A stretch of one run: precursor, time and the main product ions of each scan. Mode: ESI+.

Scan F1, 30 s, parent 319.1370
mass/charge	319.1378	207.0552	132.9973	256.1212	263.1145	315.0515	140.0742	159.0352	187.1452	300.1345	163.0880	191.0704	270.1132	134.0646	186.0507	158.0952	317.1248	195.0564	172.0861	276.8763	231.1288	137.0571
norm. int.	100	7	7	7	7	7	7	7	7	6	6	6	6	5	5	5	5	5	5	5	4	4

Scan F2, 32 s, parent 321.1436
mass/charge	319.1369	123.0714	319.0601	188.9553	299.0381	177.0182	203.9758	223.7700	153.0174	173.0806	264.8334
norm. int.	100	7	6	5	5	5	5	5	4	4	4

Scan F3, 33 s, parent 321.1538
mass/charge	321.1512	319.1360	191.0483	121.0635	285.0619	129.0540
norm. int.	100	72	4	4	3	3

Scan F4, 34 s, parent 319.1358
mass/charge	319.1361	171.0598	309.0491	317.1523	122.0586	189.9876	244.1773	99.0458	148.1110	205.1033	165.0665	316.9809	279.0034	197.0865	140.0708	207.0292	127.0312	299.1557	300.0782	303.1212	182.0822	200.0001
norm. int.	100	5	3	3	2	2	2	2	2	2	2	2	2	2	2	2	2	2	2	2	2	2

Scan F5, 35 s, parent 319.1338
mass/charge	319.1360	129.0306	190.0952	201.0743	179.0920	199.0896	265.0954	141.0422	171.0602	203.1169	110.0769	150.0901	314.8649	143.1169	237.0270	273.0267	299.1621	144.1039	308.1258	176.0942	299.1344	289.0586
norm. int.	100	3	3	2	2	2	2	2	2	2	2	2	2	1	1	1	1	1	1	1	1	1

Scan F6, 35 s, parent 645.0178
mass/charge	645.0099	352.0747	279.9889	599.9623	442.0033	428.9362	457.5592	390.4504	641.5045	221.0085	478.4828	620.8972	601.8579	589.0720	421.1363	629.0277	365.9785	384.0150	464.9185	540.0021	523.2092	419.0428
norm. int.	100	59	43	40	38	37	37	34	34	33	33	29	28	27	26	26	24	24	24	23	22	21

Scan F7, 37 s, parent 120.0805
mass/charge	120.0822	103.0567	96.9956	84.9575	93.0674
norm. int.	100	15	11	5	4

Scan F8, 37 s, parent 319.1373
mass/charge	319.1366	178.0665	240.0825	301.1290	149.0863	244.0604	267.0459	295.8985	156.0520	102.9709	151.0213	239.9764	302.0847	118.1240	151.0958	201.0537	143.0590	255.2285	301.0732
norm. int.	100	4	4	3	3	3	3	3	2	2	2	2	2	2	2	2	2	2	2

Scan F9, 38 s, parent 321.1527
mass/charge	321.1525	319.1358	275.0751	296.9881	160.0955	254.7472	285.9066	319.0427
norm. int.	100	69	3	3	3	3	3	3

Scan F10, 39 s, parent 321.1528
mass/charge	321.1507	319.1359	319.0710	171.0623	235.1364	301.1299	318.7402	171.1416	278.9742	211.1008	239.1022
norm. int.	100	51	4	3	3	3	3	2	2	2	2

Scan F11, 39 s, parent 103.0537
mass/charge	103.0531	77.0383
norm. int.	100	11

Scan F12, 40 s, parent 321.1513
mass/charge	321.1519	319.1371	201.0745	255.0375	241.0447	279.0077	304.0758	155.0601	299.0161
norm. int.	100	66	4	3	3	3	3	3	3

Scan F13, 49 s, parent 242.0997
mass/charge	242.1019	198.0723	205.1977	189.0496	209.0633	126.0551	239.9222
norm. int.	100	11	11	9	8	6	5

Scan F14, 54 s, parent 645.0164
mass/charge	645.0143	490.2788	461.5007	580.5326	283.0676	481.2090	338.9783	232.0102	518.0134	347.1855	574.3331	383.1461	197.0812	274.9304	439.0038	81.0304	551.0800	616.8000	271.0966	535.8464	477.9820	323.1488
norm. int.	100	26	24	24	23	22	21	19	19	19	18	17	16	15	15	14	14	14	13	13	12	11

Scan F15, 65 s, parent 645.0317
mass/charge	641.0048	79.9521	433.0431	643.2253	255.1958	602.0273	642.5311	289.0729	623.1691	491.8077	643.1755	191.9581	284.1059	378.9101	522.9966	632.0776	323.1142	374.9124	455.9508	588.2325	288.9578	604.9476
norm. int.	100	57	57	55	52	48	48	47	47	43	43	41	40	40	40	40	38	38	38	29	28	28

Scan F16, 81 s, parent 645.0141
mass/charge	645.0093	602.0084	479.0771	441.0788	369.1972	542.0756	229.9214	444.7917	555.1684	360.9486	603.0189	303.0312	576.9380	598.1254	289.9429	339.2321	538.0251	627.8093	415.9576	529.9809
norm. int.	100	39	31	23	22	21	19	19	19	15	15	14	14	14	13	13	13	13	12	11

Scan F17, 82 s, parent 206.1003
mass/charge	188.0705	146.0614	118.0631	143.0709	159.0936	190.0789	144.0825	116.9536	115.0579	170.0584	189.0755	117.0599	145.0670	160.0928	198.0668	144.0368	160.0780	181.9510	145.0834
norm. int.	100	50	29	25	22	11	10	10	9	8	8	8	7	7	7	6	5	5	5

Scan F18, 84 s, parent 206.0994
mass/charge	188.0704	146.0599	189.0742	118.0627	143.0764	144.0803	159.0902
norm. int.	100	19	16	9	8	7	7

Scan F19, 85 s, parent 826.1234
mass/charge	622.0276	205.0955	188.0696	623.0423	187.0448	393.9581	206.1171	269.9390	297.0879	612.7473	252.9249	606.0526	269.0138	598.7517	609.0305	694.7552	351.9552	758.9666	622.9893	643.9959	564.9797	639.8364
norm. int.	100	29	19	16	13	13	11	10	10	9	8	8	7	7	7	7	7	7	6	6	6	6

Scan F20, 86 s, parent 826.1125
mass/charge	622.0302	205.0956	188.0671	623.0186	155.0779	206.0945	311.9511	118.0707	352.9515	366.0527	476.7382	146.0600	627.6144	740.3835	567.0739	405.7225	369.9686	443.7733	621.9359	685.0009	250.9189	419.0091
norm. int.	100	23	22	14	10	10	10	9	9	8	8	8	8	8	8	7	7	7	7	7	7	7

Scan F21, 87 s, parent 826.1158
mass/charge	622.0271	205.1004	188.0751	623.0258	546.1366	146.0679	558.0229	268.9279	206.1039	310.9680	395.9577	619.1105	539.9920	170.0606	245.9317	624.9749
norm. int.	100	21	18	12	6	5	5	5	5	5	5	5	5	4	4	4

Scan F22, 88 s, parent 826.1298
mass/charge	622.0291	188.0710	623.0286	205.0986	189.0833	274.9377	415.9600	681.6635	475.9938	395.9724	206.0979	477.9935	146.0644	393.9636	622.9436	458.9799	597.4664	735.5361	479.9796
norm. int.	100	22	19	16	11	9	8	7	7	6	5	5	5	5	4	4	4	4	4

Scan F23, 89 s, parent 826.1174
mass/charge	622.0309	205.0985	188.0739	623.0264	477.9926	476.0123	539.9883	621.3809	146.0655	117.0573	351.9666	256.0615	416.0385	190.0795	206.0993	529.8147	130.0638
norm. int.	100	20	14	12	7	6	6	6	6	5	5	5	5	4	4	4	4

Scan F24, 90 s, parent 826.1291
mass/charge	622.0251	205.0957	188.0677	146.0598	540.0038	637.4325	622.9957	503.8673	612.8641	623.0822	477.9814	621.9435	696.9881	415.9735	523.1366	636.4294	317.9219	520.0035	778.6815	624.0168	713.9711	271.9400
norm. int.	100	37	26	15	14	14	12	11	10	10	9	9	9	9	9	9	8	8	8	8	7	7

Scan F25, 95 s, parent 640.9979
mass/charge	641.0012	441.8976	268.9822	239.1882	498.0449	246.9787	253.0583	243.1773	540.3964	545.4501	513.9521	602.0187	207.0215	212.9019	582.7141	615.9664	445.1570	511.8769	518.0203	597.8668	397.9487	359.0004
norm. int.	100	42	39	38	38	35	32	31	31	31	27	27	26	25	25	25	24	24	24	24	22	21

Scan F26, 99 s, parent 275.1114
mass/charge	275.1088	150.0648	215.1457	98.9829	217.1059	132.9549	257.9724	171.0636	257.2455	213.0044	273.1734	199.0939	204.0506	175.0713	237.0426	212.0941
norm. int.	100	14	13	11	11	10	10	9	9	8	8	8	7	6	6	5

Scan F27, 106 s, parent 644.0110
mass/charge	644.0121	640.9905	602.0183	350.9688	332.9345	597.9263	217.9667	371.1776	595.7307	129.0538	331.9468	641.5134	333.0378	490.1174	353.9700	465.7215	440.0554	624.1960	151.0344	416.9482	480.9140	539.9952
norm. int.	100	16	10	9	8	7	7	7	7	7	6	6	6	6	6	6	6	6	5	5	5	5

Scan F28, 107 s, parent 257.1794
mass/charge	239.1478	133.0859	240.1507	89.0589	177.1133
norm. int.	100	35	18	15	7

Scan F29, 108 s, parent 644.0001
mass/charge	91.0477	191.1865	440.0630	452.4985	622.0370	291.0822	303.1902	278.0801	538.0016	641.5006	247.9373	347.1297	442.7542	234.0219	410.1319	229.9491	602.0364	607.9418	391.1917	342.0023	451.1938	477.9979
norm. int.	100	89	86	86	86	83	80	77	77	77	74	71	63	60	60	57	57	57	54	51	51	51

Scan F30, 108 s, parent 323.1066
mass/charge	277.0984	233.0697	251.0792	323.1019	200.1136	189.0446	184.0723	145.0187	171.1382	282.0880	266.0786	156.1017	225.0688	171.0093	190.9318	210.9888	151.0843	221.0926	263.8900	304.8200	265.0564	321.1578
norm. int.	100	31	25	24	16	13	10	10	9	9	9	9	8	8	8	7	7	7	7	7	7	7

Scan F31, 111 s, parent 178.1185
mass/charge	91.0530	84.9593	92.0570	118.9789	119.0431	122.0583
norm. int.	100	68	63	54	54	39

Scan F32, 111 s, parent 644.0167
mass/charge	644.0076	641.5094	641.0084	623.4105	478.5085	552.2138	413.1128	183.9958	332.1982	642.3014	642.0334	374.9627	370.0571	633.2224	270.9669	359.0165	420.2201	554.0300	602.0365	639.9272	630.9592	641.1183
norm. int.	100	15	14	9	8	7	7	7	7	7	6	6	6	6	5	5	5	5	5	5	4	4

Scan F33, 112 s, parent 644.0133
mass/charge	644.0112	602.0114	641.0022	541.9780	351.0713	532.6083	432.4343	476.1248	511.1043	470.9995	290.9763	402.0929	225.1581	458.9702	578.9227	540.1111	548.4386	461.1299	641.9976	340.0025	420.9108	459.1664
norm. int.	100	16	14	12	10	10	9	9	9	9	8	8	8	7	7	7	7	7	7	6	6	6

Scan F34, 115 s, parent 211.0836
mass/charge	211.0843	96.0452	126.0671	196.0583	154.0598	126.0893	195.1291	132.0705	139.0443	138.9632	201.1381	93.0676	99.0454	186.9655	176.9779	111.0894	163.0334	192.1014
norm. int.	100	19	13	11	8	6	6	6	5	5	5	4	4	4	3	3	3	3

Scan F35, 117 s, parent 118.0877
mass/charge	118.0863	80.0486	94.9435
norm. int.	100	6	5

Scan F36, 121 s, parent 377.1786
mass/charge	377.1836	353.2032	211.0910	263.9729	274.9659	353.0305	318.1532	155.0816	159.1118	267.1171	284.1397	259.1962	226.0932	197.0851	242.1459	247.1042	199.0936	333.1518	375.1590	154.0881	335.1557	374.1552
norm. int.	100	16	13	10	10	10	9	9	9	9	9	9	8	8	8	7	7	7	7	7	7	6

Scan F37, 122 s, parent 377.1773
mass/charge	377.1781	259.1189	202.1077	375.2101	334.8464	240.1199	242.0906	348.0471	176.1087	352.0357	194.0620	283.0268	233.0627	149.0113	204.0633	211.0546	254.0955	265.0977	297.1503	168.0763	295.9561	200.1111
norm. int.	100	10	6	6	6	6	6	5	5	5	5	5	4	4	4	4	4	4	4	4	4	4

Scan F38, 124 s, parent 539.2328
mass/charge	539.2321	109.1090	359.0482	497.0669	163.0271	263.1057	458.0841	363.1732	391.0050	503.2332	446.8693	314.1110	136.0852	452.1902	361.1422	475.1432	203.0201	262.9862	308.0934	319.1350	367.0890	522.2573
norm. int.	100	10	10	10	8	8	8	7	7	7	7	6	6	6	5	5	5	5	5	5	5	5

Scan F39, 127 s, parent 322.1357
mass/charge	320.1412	322.1395	261.1344	244.9999	303.1394	300.6705	320.1845	292.8489	216.1047	197.1491	226.1288	302.1531	203.9943	202.1793	202.0043	211.0395	273.0855	190.0168	262.1360	170.9137	115.0391	312.0329
norm. int.	100	26	9	9	8	8	8	7	7	7	7	6	6	6	6	6	5	5	5	5	5	5

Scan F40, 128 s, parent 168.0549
mass/charge	168.0558	139.0526	84.9598	124.0901	125.0585	123.0940	125.9910	146.0421	100.0297	126.0434	155.0394	88.9919	148.0556	84.9819	119.0016	149.0138	148.9903	143.9982	116.9641
norm. int.	100	33	18	15	14	13	11	10	10	10	9	8	7	7	7	6	6	5	4

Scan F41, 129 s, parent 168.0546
mass/charge	168.0540	126.0455	139.0511	148.0553	84.9592	114.9713	146.0436	163.0294	143.9979	120.9805	135.0480	118.9970	125.9870	123.0937	126.9738	89.0586	98.9532	139.9807	145.0159	149.0220	151.0219	117.0394
norm. int.	100	17	10	10	9	5	5	4	4	3	3	3	3	2	2	2	2	2	2	2	2	2

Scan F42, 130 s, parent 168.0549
mass/charge	168.0539	139.0502	126.0455	84.9596	148.0538	116.9629	117.0353	149.0557	134.9746	155.0432	143.0718	146.0391	85.0678	84.8895	148.1228	133.0155	84.9368	163.0293	120.9809	79.0553	114.9678
norm. int.	100	14	9	7	6	5	4	4	3	3	3	3	3	2	2	2	2	2	2	2	2

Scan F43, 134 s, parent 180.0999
mass/charge	180.0994	140.9488
norm. int.	100	6

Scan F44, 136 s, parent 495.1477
mass/charge	495.1530	375.1932	180.1010	215.0451	107.0838	125.0614	237.0739	489.0948	273.1538	95.0833	145.0707	143.0848	429.2584	159.0994	289.0765	340.1058	376.2064	172.9684	198.1104	377.2074	223.1357	243.1340
norm. int.	100	21	17	11	9	8	8	8	8	7	7	7	7	7	7	7	7	7	7	7	7	7

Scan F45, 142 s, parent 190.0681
mass/charge	190.0699	161.0661	146.0573	139.0475	144.0434	144.9529	91.0270	129.0963	179.1410	106.9032	121.9662	159.9680	163.0238	168.0543
norm. int.	100	51	40	23	14	10	10	9	8	8	7	7	6	6

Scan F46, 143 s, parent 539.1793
mass/charge	539.1760	419.2193	537.1643	420.0527	505.3933	514.7219	287.9995	432.0491	495.2027	97.0643	537.2277	215.0201	504.9978	251.1463	276.9504	231.1151	443.1573	348.1101	236.0182	239.0885	437.2227	240.0930
norm. int.	100	10	10	8	7	7	7	7	7	6	6	6	6	6	6	5	5	5	5	5	5	5

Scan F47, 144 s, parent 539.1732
mass/charge	539.1731	437.2274	419.2232	131.0129	347.2057	439.2437	483.1181	249.9254	260.1293	367.2232	537.1519	107.0477	320.1119	356.2254	319.0885	435.2129	518.6705	189.0548	302.1683	536.3082	515.1914	521.1855
norm. int.	100	9	8	6	6	6	6	6	6	5	5	5	5	5	5	5	5	5	5	5	5	5

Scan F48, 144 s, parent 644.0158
mass/charge	644.0074	602.0269	622.0214	337.0269	229.0516	505.0096	93.0710	181.0414	641.1517	532.2812	147.1120	327.1785	386.1385	97.0543	318.0024	351.4062	522.0005	419.9822	499.2031	530.1983	534.9047	618.2222
norm. int.	100	24	11	11	10	10	10	9	9	9	9	8	8	8	8	7	7	7	7	7	7	7

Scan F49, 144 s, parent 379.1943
mass/charge	379.1947	377.1420	319.1319	347.1873	127.0786	226.9629	174.0898	293.1397	199.0957	209.0982	131.9873	155.0171	377.1874	186.0807	247.9432	256.8298	306.1137	176.0762	115.9576	326.1003	355.2002	176.9633
norm. int.	100	97	29	19	10	10	10	10	9	9	8	8	8	8	8	8	8	7	7	7	7	7

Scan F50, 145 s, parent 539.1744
mass/charge	539.1771	537.1985	419.2292	243.1202	536.1644	150.1343	284.0645	219.0244	328.1482	110.0192	433.9909	519.2206	407.2048	528.8265	358.1122	386.2768	445.0257	197.1184	462.0774	283.1158	327.0536	412.0045
norm. int.	100	9	8	7	3	3	3	3	3	2	2	2	2	2	2	2	2	2	2	2	2	2

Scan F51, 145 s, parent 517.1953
mass/charge	437.2345	438.2369	393.2132	373.0713	452.0983	185.0805	193.0671	356.2064	377.0577	215.0682	234.9704	463.9581	247.0489	409.0010	282.0807	412.9911	437.2833	213.1239	257.1318	266.1814	140.0671	392.1454
norm. int.	100	30	13	12	11	11	10	10	10	9	9	9	9	8	8	8	8	7	7	7	7	7

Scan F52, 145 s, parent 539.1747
mass/charge	539.1727	140.0745	417.1867	257.1031	519.2160	439.2477	354.0371	517.8054	228.1250	247.1200	429.2238	456.3283	460.3043	493.4995	497.1702	509.1597	154.1329	221.1643	157.0487	440.2430	375.2014	412.0266
norm. int.	100	5	5	5	4	4	4	4	4	4	4	4	4	4	3	3	3	3	3	3	3	3

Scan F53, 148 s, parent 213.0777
mass/charge	213.0782	205.0161	191.0612	148.0360	147.0408	179.0047	132.9603	127.1531	160.9927	182.0573	111.0115	138.0374	161.0641	168.0483	134.0365	179.1071	116.9589	177.9825	90.9658	150.9663	158.0135	89.0592
norm. int.	100	17	14	11	10	9	7	7	7	7	5	5	5	4	4	4	4	4	3	3	3	3

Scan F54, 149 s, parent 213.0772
mass/charge	183.0797	213.0798	147.0412	191.0628	116.9661	207.0542	168.0596	176.9801	204.0730	133.0362	139.0509	152.9840	109.1114	135.0456	157.9215	152.0587	124.9902	148.0539	205.0151	173.1148	190.0683	134.9728
norm. int.	100	84	43	37	25	18	15	15	14	14	14	13	13	13	13	12	12	12	12	12	12	11

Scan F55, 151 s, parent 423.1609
mass/charge	421.1691	423.1594	363.1638	364.1690
norm. int.	100	65	23	4

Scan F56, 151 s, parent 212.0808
mass/charge	212.0822	183.0773	139.0515	126.0435	148.0607	161.0672	185.0704	201.0936	187.0371	116.0388	208.0597	184.0813	163.0365	149.0946	153.0595	161.0095	84.9591	137.0039	154.0759	162.0057	145.0162	125.9855
norm. int.	100	32	17	16	14	11	9	6	6	5	5	5	5	5	5	5	4	4	4	4	4	4

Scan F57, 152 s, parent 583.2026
mass/charge	583.2031	463.2569	581.2659	482.2722	558.0014	131.0480	283.1092	284.1924	81.0711	226.9167	567.2567	550.4954	581.2178	319.0823	356.1694	435.0695	464.2429	580.2390	244.0423	262.1430	362.1155	537.1515
norm. int.	100	15	8	8	7	6	6	6	6	6	6	6	5	5	5	5	5	5	5	5	5	5

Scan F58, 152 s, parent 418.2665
mass/charge	363.1653	353.1855	399.1775	416.2122	103.0372	235.1311	89.0613	147.0655	323.1686	76.9708	356.1474	416.1484	273.1541	264.1348	374.1077	416.0651	408.1775	119.0758	298.1147	305.1539	371.2057	131.0711
norm. int.	100	71	68	66	51	51	40	34	31	29	29	28	26	26	26	26	25	24	24	24	24	23

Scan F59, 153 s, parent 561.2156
mass/charge	481.2618	482.2590	313.0910	483.4306	559.2286	506.9618	260.0485	95.0482	515.1139	129.0740	308.0654	439.0998	199.0585	293.1041	266.1075	477.9820	482.1198	484.9688	296.1418	310.0559	542.1765	231.0097
norm. int.	100	26	14	12	12	12	12	11	10	9	9	9	9	9	8	8	8	8	8	8	8	8

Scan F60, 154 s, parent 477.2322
mass/charge	477.2274	383.1812	194.1161	426.0458	454.0424	475.2216	247.0828	363.2669	204.0889	225.1381	374.1791	267.9930	133.0310	189.1656	220.9884	417.1241	118.0943	291.1220	474.1488	157.0478	150.0575	200.0952
norm. int.	100	3	3	3	3	3	3	3	3	3	3	3	3	3	3	3	2	2	2	2	2	2

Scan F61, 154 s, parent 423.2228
mass/charge	423.2203	421.1648	421.2016	182.0891	407.1246	242.0364	327.1401	197.0572	255.0756	312.8452	148.0741	207.0562	404.1573	154.0852	143.0549	402.6956	159.0939	215.0733	340.1885	361.1539	403.1778	421.2346
norm. int.	100	17	15	9	7	7	7	7	7	7	6	6	6	6	5	5	5	5	5	5	5	5

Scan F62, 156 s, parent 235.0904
mass/charge	235.0912	147.0378	205.0169	182.0585	160.9912	178.9998	160.0481	161.0486	213.0746	212.0802	204.0724	203.0213	146.0367	138.0318	231.0287	138.0113	139.0339	223.0264	221.9854	124.0156	134.9735	159.9500
norm. int.	100	68	35	18	16	15	13	11	10	9	9	8	8	7	7	7	7	6	5	5	4	4

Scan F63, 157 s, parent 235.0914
mass/charge	235.0908	147.0394	160.0468	205.0883	183.0798	178.9955	139.0517	205.0171	152.0611	204.0716	196.0831	161.0616	182.0560	225.0719	174.0737	190.0634	168.0540	177.0444	130.0509	213.0770	125.9666	233.0697
norm. int.	100	40	28	28	24	23	20	19	18	17	17	16	15	14	11	11	10	10	10	9	9	9

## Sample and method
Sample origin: Homo sapiens
Mass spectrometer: maXis
Study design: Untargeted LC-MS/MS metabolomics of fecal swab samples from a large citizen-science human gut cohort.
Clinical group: unhealthy (not otherwise specified)
Extract: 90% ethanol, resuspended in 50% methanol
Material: feces
Title: AmericanGut3K dataset
